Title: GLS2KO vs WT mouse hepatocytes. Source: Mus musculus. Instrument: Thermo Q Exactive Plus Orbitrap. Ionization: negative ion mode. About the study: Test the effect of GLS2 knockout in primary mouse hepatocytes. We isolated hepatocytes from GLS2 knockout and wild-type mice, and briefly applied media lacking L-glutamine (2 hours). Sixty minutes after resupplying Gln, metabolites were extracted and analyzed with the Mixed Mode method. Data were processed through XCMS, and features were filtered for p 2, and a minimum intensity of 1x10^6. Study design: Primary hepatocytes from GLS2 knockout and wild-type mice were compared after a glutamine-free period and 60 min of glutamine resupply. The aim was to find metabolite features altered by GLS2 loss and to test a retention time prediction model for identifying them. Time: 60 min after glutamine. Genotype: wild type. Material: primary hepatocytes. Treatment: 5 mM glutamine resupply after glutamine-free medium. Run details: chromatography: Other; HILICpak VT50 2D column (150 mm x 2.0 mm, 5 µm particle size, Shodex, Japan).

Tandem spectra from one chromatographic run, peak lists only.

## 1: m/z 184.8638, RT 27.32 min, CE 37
184.8640:41 166.9149:7 126.9053:100 59.4013:6

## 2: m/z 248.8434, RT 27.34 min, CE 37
248.8436:16 126.9052:10 98.9492:100

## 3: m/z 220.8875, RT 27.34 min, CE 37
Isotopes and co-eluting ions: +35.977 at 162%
205.6516:4 194.8438:4 124.5633:4 107.8902:5 98.9491:100 67.8050:4

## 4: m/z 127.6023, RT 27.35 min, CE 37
96.8218:63 89.1396:58 84.4230:64 72.4630:100

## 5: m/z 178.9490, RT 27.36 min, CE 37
176.1788:18 150.9540:100 122.9592:71 81.8440:17 79.3425:21

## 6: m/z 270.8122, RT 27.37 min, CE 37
126.9051:100

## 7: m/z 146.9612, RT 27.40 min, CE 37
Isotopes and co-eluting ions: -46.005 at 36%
97.3892:41 75.2234:35 71.2965:100 71.2932:53

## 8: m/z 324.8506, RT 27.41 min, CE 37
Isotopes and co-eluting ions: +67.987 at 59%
256.9102:5 256.8629:31 219.8994:5 217.7704:5 146.9617:6 126.9051:100

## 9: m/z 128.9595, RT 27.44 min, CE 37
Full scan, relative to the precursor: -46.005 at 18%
104.2390:70 72.4175:100 72.4142:59 57.6210:69

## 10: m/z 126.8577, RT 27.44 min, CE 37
126.9051:100

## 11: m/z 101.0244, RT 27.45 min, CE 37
84.9512:100

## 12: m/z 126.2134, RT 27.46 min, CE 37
126.2121:100 114.0858:44 105.8155:49 52.7592:50
